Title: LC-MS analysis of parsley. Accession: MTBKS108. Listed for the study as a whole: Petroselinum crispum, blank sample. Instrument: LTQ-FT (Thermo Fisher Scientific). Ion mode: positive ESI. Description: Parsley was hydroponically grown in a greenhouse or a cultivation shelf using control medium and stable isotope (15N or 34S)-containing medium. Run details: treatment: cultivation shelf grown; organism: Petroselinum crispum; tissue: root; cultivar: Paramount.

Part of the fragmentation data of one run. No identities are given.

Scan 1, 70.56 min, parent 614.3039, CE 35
596.341	999
581.302	838
563.489	385
595.668	373
582.448	312
467.413	264
538.827	223
493.447	195
418.336	187
549.328	166

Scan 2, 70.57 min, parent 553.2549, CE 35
406.309	999
405.291	619
404.292	255
478.352	84
403.257	79
424.312	79
423.275	79
477.452	58
535.474	29
181.048	21

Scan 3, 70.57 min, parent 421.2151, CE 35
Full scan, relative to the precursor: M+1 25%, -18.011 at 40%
403.287	999
402.417	81
404.334	39

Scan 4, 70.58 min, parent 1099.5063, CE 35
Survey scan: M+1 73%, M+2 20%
623.639	999
749.709	557
1057.427	426
491.544	408
961.772	383
969.445	329
1083.362	273
1000.872	188
979.676	139
1052.146	125

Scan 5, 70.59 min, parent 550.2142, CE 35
403.311	999
475.267	80
421.087	69

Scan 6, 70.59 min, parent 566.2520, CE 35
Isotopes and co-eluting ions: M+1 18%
490.298	999
548.320	978
418.314	860
419.270	539
491.354	479
417.416	310
547.335	274
556.622	197
401.323	173
489.379	143

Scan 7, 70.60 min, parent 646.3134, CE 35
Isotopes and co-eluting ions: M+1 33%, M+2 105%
517.303	999
499.395	604
309.126	544
313.115	300
571.520	219
396.399	213
414.312	195
371.338	165
370.318	148
210.095	146

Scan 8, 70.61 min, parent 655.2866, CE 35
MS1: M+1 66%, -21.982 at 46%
637.228	999
619.396	283
571.459	226
601.306	79
618.644	42
364.169	26
570.856	24

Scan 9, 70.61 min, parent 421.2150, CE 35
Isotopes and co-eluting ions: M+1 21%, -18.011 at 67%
403.247	999
404.234	26

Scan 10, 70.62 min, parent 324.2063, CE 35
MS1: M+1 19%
268.188	999
212.067	24

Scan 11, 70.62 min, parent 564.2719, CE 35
417.320	999
489.319	486
385.284	217
488.382	158
546.279	116
384.281	104
386.272	88
461.423	78
475.267	70
545.338	63

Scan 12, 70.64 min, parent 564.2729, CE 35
417.315	999
489.282	362
385.302	178
488.414	172
384.292	122
546.371	108
435.250	72
475.362	67
545.369	60
386.343	60

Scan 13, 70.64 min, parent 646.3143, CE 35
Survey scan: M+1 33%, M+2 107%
517.285	999
499.292	751
309.185	486
313.148	270
396.264	244
414.363	222
371.281	180
571.451	168
628.420	155
210.069	150

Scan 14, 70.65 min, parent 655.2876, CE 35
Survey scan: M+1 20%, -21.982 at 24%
637.234	999
619.282	272
571.372	214
601.294	73
403.269	24

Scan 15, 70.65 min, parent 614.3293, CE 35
596.274	999
581.429	538
582.306	432
467.279	395
563.442	260
570.518	251
425.702	229
562.120	210
539.314	208
552.428	160

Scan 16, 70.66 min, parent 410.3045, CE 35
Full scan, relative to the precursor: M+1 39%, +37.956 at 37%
392.367	999
182.088	566
229.254	283
391.661	81
260.264	52
374.378	28
154.174	27
364.426	27
215.090	25
211.239	25

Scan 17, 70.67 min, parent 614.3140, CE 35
595.577	999
581.341	933
596.280	827
582.467	602
540.788	300
467.355	274
578.492	219
602.141	166
539.310	164
605.291	150

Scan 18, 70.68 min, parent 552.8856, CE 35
405.297	999
404.340	195
403.358	130
423.167	108
477.410	85
406.355	77
534.272	30
422.122	28

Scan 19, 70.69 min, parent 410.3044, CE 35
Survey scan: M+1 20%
392.320	999
182.086	533
229.158	279
260.199	40
364.372	32
378.147	30
201.188	27
232.061	24
154.093	24
393.319	23

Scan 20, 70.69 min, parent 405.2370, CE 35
387.241	999
388.294	628
369.266	329
225.071	226
370.382	211
359.263	127
276.152	94
217.099	90
377.388	84
215.047	80

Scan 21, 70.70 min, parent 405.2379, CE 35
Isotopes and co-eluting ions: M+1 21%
387.270	999
388.223	709
369.293	404
370.305	243
225.059	228
359.340	111
259.288	90
342.302	85
276.330	82
377.309	70

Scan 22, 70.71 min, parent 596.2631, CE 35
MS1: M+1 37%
564.309	999
489.249	77
521.363	64
578.415	63
467.351	57
546.303	43
577.699	36
552.312	22

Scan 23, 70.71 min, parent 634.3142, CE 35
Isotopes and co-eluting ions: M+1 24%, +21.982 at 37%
505.393	999
359.360	635
486.209	423
295.153	391
559.354	357
313.141	303
487.364	269
616.521	236
358.748	213
402.228	213

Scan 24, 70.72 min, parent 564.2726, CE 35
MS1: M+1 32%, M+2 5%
417.299	999
418.343	345
271.173	106
435.186	96
489.246	88
475.302	71
546.373	56
433.113	49
547.366	39
490.281	37

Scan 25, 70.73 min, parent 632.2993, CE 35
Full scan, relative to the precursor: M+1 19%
485.231	999
382.371	767
295.091	457
356.282	415
484.492	261
400.301	227
503.282	224
614.476	180
557.456	150
384.379	145

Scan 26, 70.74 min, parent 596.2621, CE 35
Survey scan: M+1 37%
564.338	999
489.216	90
521.348	52
578.488	39
467.330	32
577.713	23
546.269	20

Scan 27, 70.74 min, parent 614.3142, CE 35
581.429	999
596.538	983
595.698	948
582.430	724
548.899	607
552.127	336
604.360	331
468.142	331
485.346	328
547.607	305

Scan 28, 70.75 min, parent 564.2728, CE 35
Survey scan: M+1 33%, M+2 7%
417.310	999
418.338	303
435.238	91
475.321	85
271.169	82
489.281	73
546.275	45
433.233	35
547.284	34
476.376	22

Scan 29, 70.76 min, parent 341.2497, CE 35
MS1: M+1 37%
323.274	999
135.143	45
282.249	44
247.256	39
121.040	33
147.084	29
305.255	28
109.065	28
161.098	28

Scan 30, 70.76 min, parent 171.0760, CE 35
129.974	999
88.928	807
152.974	499
143.010	305
129.162	275
113.027	154
71.912	149
153.969	108
111.063	107
156.096	69

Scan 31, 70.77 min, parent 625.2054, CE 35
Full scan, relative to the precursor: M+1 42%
403.291	999
487.208	273
404.369	214
351.210	147
607.319	131
299.211	125
469.309	37
489.282	36
421.406	31
327.256	30

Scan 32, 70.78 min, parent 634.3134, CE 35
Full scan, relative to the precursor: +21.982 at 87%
505.287	999
359.245	759
486.151	381
383.411	294
295.134	285
313.206	268
559.452	184
616.427	184
402.217	181
385.309	153

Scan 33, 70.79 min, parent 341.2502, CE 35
323.275	999
247.223	50
135.130	35
121.039	33
282.212	32
305.317	28
324.314	27
149.100	23
109.054	21

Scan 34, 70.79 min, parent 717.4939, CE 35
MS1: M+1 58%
375.330	999
343.388	185
358.400	100
326.378	92
570.427	71
699.429	67
569.568	41
284.288	24
300.344	22

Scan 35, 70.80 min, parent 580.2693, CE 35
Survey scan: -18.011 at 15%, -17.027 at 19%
433.168	999
419.177	862
344.201	662
401.346	426
506.951	384
450.994	296
300.284	205
562.474	169
561.536	139
308.089	129

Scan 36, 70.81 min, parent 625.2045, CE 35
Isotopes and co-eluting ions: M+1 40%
403.276	999
487.174	285
404.343	206
351.099	170
299.202	140
607.259	96
606.654	46
489.101	38
469.179	36
327.239	33

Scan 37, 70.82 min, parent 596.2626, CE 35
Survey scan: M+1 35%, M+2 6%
564.339	999
565.343	450
489.281	82
490.304	45
578.396	33
467.364	26

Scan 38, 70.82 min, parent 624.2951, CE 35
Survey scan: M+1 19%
403.338	999
382.105	31
476.382	27
477.323	22
243.154	21
421.265	21

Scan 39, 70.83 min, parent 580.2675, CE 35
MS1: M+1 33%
419.139	999
433.357	861
344.125	752
401.208	613
506.706	330
451.064	278
300.285	246
562.400	174
432.709	142
561.408	131

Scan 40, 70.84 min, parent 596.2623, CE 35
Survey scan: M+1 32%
564.345	999
565.340	351
489.249	97
490.339	35
467.293	28
546.390	22

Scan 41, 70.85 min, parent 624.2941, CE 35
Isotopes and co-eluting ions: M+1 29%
403.290	999
204.186	33
421.228	32
606.530	31
382.296	24
476.390	21
477.425	21
549.407	20

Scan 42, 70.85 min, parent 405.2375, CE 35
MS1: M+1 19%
388.272	999
387.281	811
370.273	300
369.238	292
389.313	223
225.170	191
359.223	95
259.241	88
371.362	85
360.335	77

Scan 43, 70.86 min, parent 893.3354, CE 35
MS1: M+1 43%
875.617	999
856.903	603
663.035	594
598.277	550
833.596	509
820.414	411
710.324	390
793.510	325
697.608	324
811.759	320

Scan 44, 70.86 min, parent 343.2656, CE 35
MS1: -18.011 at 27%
325.310	999
307.316	38
326.221	24

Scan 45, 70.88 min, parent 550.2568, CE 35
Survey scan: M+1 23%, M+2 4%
403.313	999
404.302	533
421.140	99
475.306	83
422.219	42
476.297	38
532.332	25
179.049	22
308.100	21

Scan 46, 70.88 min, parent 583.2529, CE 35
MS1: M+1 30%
402.226	999
565.387	288
304.210	205
539.323	180
403.316	178
555.461	145
568.404	116
566.443	91
510.406	80
567.401	80

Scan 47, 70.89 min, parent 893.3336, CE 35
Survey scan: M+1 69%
874.583	999
875.398	969
557.384	856
826.491	847
586.298	667
510.325	641
481.220	576
630.366	555
847.131	516
701.358	428

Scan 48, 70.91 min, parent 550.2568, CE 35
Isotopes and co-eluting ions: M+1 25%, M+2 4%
403.284	999
475.338	85
421.202	79
532.333	26

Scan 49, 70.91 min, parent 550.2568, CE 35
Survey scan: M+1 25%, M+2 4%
403.322	999
404.296	354
421.155	106
475.252	91
476.329	32
532.306	32
422.256	25

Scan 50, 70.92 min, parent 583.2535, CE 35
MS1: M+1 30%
402.255	999
565.468	234
304.225	189
555.417	159
403.282	146
539.443	106
510.430	104
568.397	103
280.252	91
566.444	84

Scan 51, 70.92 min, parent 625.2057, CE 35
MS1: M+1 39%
487.157	999
299.125	609
351.112	590
404.326	584
607.271	333
403.359	237
488.268	232
489.259	191
309.149	174
405.356	146

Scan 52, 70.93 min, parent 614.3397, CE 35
596.239	999
581.371	446
595.272	286
470.990	260
605.276	249
454.362	203
485.191	197
569.652	193
597.069	188
582.506	167

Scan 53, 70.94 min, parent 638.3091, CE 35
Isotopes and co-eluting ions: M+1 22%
403.269	999
620.442	55
619.449	48
563.405	24
421.052	24
473.114	23
200.071	22

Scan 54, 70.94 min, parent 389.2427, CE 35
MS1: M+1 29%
158.984	999
372.311	514
184.074	296
260.225	277
130.007	256
142.041	151
371.212	101
114.021	46
174.064	35
259.171	34

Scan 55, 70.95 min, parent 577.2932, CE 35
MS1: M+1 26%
359.294	999
448.259	786
256.056	316
209.122	265
560.465	139
235.152	131
249.149	112
223.090	106
237.817	104
295.999	97

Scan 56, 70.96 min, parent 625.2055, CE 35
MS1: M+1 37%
487.119	999
299.187	533
351.150	495
404.276	440
488.139	270
607.273	251
403.274	171
309.209	157
352.138	120
327.126	117

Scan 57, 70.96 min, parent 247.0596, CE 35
232.001	999
216.998	25

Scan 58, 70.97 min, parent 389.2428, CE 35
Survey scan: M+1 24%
159.008	999
372.282	344
184.036	309
130.007	243
141.992	161
260.130	146
114.014	41

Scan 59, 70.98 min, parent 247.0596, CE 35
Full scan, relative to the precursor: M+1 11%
232.014	999
217.036	26

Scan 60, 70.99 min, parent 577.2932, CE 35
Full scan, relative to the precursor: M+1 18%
359.196	999
448.270	736
209.142	311
256.097	301
560.344	195
235.169	130
237.955	130
249.122	123
326.283	121
168.973	119

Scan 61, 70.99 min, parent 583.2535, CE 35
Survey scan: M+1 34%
402.263	999
403.322	335
565.381	277
304.161	190
566.399	178
555.409	161
539.338	117
568.385	109
511.382	102
510.362	96

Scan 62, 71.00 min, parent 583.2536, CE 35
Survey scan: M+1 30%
402.261	999
403.320	323
565.395	247
555.371	154
304.174	143
566.393	133
539.408	118
568.391	97
280.164	83
511.378	78

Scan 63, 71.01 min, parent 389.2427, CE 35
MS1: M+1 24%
159.015	999
184.025	270
129.989	243
372.298	200
141.962	173
160.095	111
260.267	79
373.251	71
185.066	45
114.010	40

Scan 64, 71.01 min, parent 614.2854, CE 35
596.378	999
581.322	570
582.454	481
595.397	465
567.069	173
471.315	170
539.231	147
306.061	140
600.047	136
570.403	121

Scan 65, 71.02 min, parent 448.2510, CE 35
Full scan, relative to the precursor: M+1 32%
359.235	999
256.138	175
209.086	165
430.342	106
168.971	75
310.101	63
296.085	48
361.228	46
431.346	44
235.022	43

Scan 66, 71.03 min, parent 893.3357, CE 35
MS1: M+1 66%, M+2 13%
876.169	999
862.646	984
877.703	727
877.089	549
500.313	505
848.435	466
565.435	458
849.489	370
858.466	352
637.611	261

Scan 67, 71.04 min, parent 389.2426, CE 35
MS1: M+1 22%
158.992	999
159.988	244
184.006	242
129.962	230
372.182	171
141.940	160
373.271	126
185.072	70
130.984	53
260.297	40

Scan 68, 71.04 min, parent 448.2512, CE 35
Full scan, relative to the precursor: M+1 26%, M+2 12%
359.236	999
256.157	174
209.032	159
430.294	120
169.064	76
361.284	65
310.188	61
177.149	52
235.174	48
413.297	47

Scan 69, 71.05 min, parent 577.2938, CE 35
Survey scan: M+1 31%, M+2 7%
359.239	999
448.241	803
256.064	285
209.141	228
449.355	224
360.342	199
560.420	165
249.096	141
296.150	103
169.018	95

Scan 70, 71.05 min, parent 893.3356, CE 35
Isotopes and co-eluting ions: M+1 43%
862.664	999
876.722	545
875.894	259
500.336	196
877.629	191
748.621	163
716.401	162
850.683	158
746.427	129
803.849	128

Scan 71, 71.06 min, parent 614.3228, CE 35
596.330	999
595.360	783
581.285	562
406.396	310
582.409	235
471.152	213
490.659	192
467.339	184
549.145	181
454.005	173

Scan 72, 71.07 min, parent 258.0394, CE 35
239.130	999
240.100	724
241.210	323
230.164	271
217.133	235
212.147	214
143.102	156
129.978	113
197.173	109
212.922	108

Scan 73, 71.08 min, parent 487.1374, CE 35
469.255	999
477.500	28
478.135	25
468.171	25

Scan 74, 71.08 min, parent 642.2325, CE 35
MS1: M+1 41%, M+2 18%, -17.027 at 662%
406.495	999
405.387	720
623.540	570
624.519	530
404.354	414
403.402	362
610.661	353
620.615	311
492.284	308
554.579	296

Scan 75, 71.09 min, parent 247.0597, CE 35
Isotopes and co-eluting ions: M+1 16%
232.059	999
233.038	426
217.061	28

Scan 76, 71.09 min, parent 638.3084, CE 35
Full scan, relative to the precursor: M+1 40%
403.280	999
404.366	176
421.071	52
620.296	37
218.090	30

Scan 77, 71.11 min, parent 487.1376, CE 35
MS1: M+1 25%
469.260	999
349.066	24

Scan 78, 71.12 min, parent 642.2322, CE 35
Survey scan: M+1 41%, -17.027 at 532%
405.927	999
623.405	874
624.473	726
404.882	363
397.320	236
583.502	210
505.570	176
598.480	168
511.608	166
609.105	165

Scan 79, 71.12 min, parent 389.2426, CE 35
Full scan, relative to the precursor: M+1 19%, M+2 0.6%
159.010	999
160.006	527
221.034	480
129.944	277
184.035	239
373.231	176
185.015	175
141.973	157
131.062	122
161.072	115

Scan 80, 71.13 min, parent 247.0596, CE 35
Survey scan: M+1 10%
232.049	999
233.042	379
217.049	31

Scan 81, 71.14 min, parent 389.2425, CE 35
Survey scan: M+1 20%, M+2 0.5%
159.021	999
160.008	487
221.124	348
129.970	254
183.979	222
185.051	166
142.006	147
373.223	145
161.031	130
131.093	104

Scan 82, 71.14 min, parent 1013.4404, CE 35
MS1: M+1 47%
884.400	999
995.637	484
724.281	445
994.148	391
582.537	354
965.416	303
464.167	303
994.899	299
762.571	233
753.617	220

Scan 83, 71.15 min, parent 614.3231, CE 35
595.464	999
596.479	997
581.434	853
582.441	537
490.573	347
597.397	341
367.136	335
500.325	335
385.246	299
567.145	298

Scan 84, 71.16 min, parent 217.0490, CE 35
188.971	999
202.072	898
161.029	155
173.023	119

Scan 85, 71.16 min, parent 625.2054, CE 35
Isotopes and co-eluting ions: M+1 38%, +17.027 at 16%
608.465	999
609.535	455
488.282	442
476.191	238
487.356	186
300.140	176
568.891	161
405.463	143
464.336	140
496.974	136

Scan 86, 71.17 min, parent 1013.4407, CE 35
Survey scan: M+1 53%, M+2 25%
883.303	999
995.513	852
950.455	568
865.729	431
661.998	403
862.363	369
841.580	356
309.230	339
695.185	325
714.363	314

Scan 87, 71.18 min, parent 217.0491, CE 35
201.996	999
188.986	769
173.023	135
161.036	122

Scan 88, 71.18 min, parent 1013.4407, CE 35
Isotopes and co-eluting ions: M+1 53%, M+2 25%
784.207	999
867.145	913
924.473	888
762.872	887
604.680	849
766.705	787
970.735	741
952.416	711
834.204	676
996.436	676

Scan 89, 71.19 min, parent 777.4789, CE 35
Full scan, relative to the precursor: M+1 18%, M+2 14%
759.539	999
760.614	859
678.963	275
717.251	265
733.868	263
648.653	185
632.689	184
764.872	176
696.661	170
761.496	151

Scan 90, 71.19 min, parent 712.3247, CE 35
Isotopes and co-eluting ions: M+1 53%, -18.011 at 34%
565.416	999
339.217	282
387.403	230
694.596	164
405.413	156
637.388	151
341.224	122
693.731	116
462.371	99
547.393	94

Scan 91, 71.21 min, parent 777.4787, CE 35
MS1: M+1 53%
759.402	999
760.573	664
733.715	457
577.645	326
768.826	325
534.453	266
648.554	254
744.009	196
565.494	191
659.785	181

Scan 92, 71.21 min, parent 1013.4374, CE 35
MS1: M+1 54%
884.837	999
885.448	871
996.857	615
867.154	575
982.776	485
764.358	430
981.643	420
970.311	386
810.300	377
827.307	376

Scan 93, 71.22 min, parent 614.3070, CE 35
596.403	999
581.615	789
595.258	754
571.893	373
525.732	361
503.730	332
402.047	296
552.187	280
432.124	244
371.092	242

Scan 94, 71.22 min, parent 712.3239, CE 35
565.382	999
339.262	336
387.413	206
694.411	199
405.392	183
637.471	112
341.232	104
547.341	96
462.421	78
308.212	42

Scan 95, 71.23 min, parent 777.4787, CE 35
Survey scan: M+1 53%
760.413	999
761.454	407
734.896	326
745.912	301
655.719	218
732.207	207
360.084	193
642.701	178
648.769	175
471.477	173

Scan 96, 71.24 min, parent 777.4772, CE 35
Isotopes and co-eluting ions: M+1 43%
760.597	999
761.747	311
548.345	294
759.640	280
733.806	210
741.971	166
713.896	144
742.799	138
646.439	126
637.627	124

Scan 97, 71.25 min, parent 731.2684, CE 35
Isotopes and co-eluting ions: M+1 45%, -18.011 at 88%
583.456	999
712.457	978
713.588	640
714.879	634
576.944	626
609.724	559
699.369	515
602.257	471
686.573	364
455.296	350

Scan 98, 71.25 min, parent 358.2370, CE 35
314.337	999
340.269	734
316.302	574
208.072	357
312.293	289
296.330	236
330.388	173
294.300	129
218.015	103
270.341	99

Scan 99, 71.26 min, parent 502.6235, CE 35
484.516	999
488.136	823
394.177	612
485.410	540
379.153	358
389.838	330
334.229	325
343.813	311
431.931	303
494.102	300

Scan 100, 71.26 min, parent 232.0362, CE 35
217.001	999

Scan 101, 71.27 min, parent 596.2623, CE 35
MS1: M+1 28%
564.356	999
521.397	69
489.345	43
578.380	29
348.364	28
257.071	27
322.333	21

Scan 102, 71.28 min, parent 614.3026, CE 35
596.295	999
595.442	747
581.299	695
582.250	473
376.702	441
567.728	363
564.939	340
465.182	298
574.372	290
554.436	288

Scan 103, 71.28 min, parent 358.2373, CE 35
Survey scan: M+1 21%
314.340	999
316.321	575
208.112	264
312.236	241
339.829	192
330.394	120
294.320	99
220.114	83
272.289	79
215.140	77

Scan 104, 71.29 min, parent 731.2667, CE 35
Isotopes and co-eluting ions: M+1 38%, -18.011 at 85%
713.410	999
583.478	745
698.477	610
712.307	573
686.590	517
629.054	454
536.349	434
552.296	373
405.154	361
577.589	356

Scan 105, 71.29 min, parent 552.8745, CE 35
405.299	999
404.460	253
406.354	141
477.289	121
403.301	114
423.232	112
534.409	88
410.418	35
535.461	35
424.448	34

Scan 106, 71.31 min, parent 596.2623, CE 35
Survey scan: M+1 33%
564.334	999
521.392	68
489.358	38
348.232	23
257.131	22
578.366	21

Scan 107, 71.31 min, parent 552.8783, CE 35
405.299	999
404.496	259
403.329	134
423.229	103
477.350	91
406.302	79
534.316	70
535.373	29
536.488	24
476.375	22

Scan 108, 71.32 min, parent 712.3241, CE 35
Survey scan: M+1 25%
565.357	999
566.357	360
387.270	316
339.151	281
694.450	203
405.256	190
695.607	152
341.267	128
637.365	115
274.091	87

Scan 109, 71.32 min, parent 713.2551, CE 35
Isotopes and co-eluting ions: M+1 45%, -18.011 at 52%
565.363	999
339.177	242
566.442	226
387.288	204
694.451	179
405.353	137
695.506	106
637.496	106
341.277	98
547.406	83

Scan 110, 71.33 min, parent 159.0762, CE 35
129.943	999
141.970	498
113.060	36

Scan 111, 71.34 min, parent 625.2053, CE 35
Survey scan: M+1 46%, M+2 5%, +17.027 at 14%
607.322	999
403.250	578
579.244	332
404.094	308
487.419	305
606.391	302
567.549	251
495.500	249
443.308	238
504.432	232

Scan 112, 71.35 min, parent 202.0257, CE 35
173.951	999
145.957	36

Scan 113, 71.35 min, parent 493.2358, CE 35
364.213	999
217.131	265
251.111	129
475.509	126
243.162	118
275.065	75
474.801	74
476.358	62
372.327	40
188.129	31

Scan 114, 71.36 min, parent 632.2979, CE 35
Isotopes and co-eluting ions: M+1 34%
485.283	999
382.340	752
295.067	646
356.306	411
400.312	195
503.250	170
557.377	168
384.188	156
204.164	123
614.450	107

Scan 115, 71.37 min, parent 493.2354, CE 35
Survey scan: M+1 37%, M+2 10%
364.140	999
217.135	260
475.275	161
251.095	128
243.245	115
476.283	76
275.265	76
346.289	33
171.039	27
354.374	26

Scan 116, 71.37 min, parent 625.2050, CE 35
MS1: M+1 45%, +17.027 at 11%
607.459	999
606.793	868
363.350	689
579.338	666
487.110	574
505.214	529
403.323	378
459.144	289
351.239	259
477.372	259

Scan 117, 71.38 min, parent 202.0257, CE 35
173.998	999
146.055	31

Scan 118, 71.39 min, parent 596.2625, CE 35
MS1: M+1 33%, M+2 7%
564.340	999
565.355	356
521.316	79
348.244	38
489.250	36
522.353	35
578.234	27
257.077	26
520.677	25
322.117	22
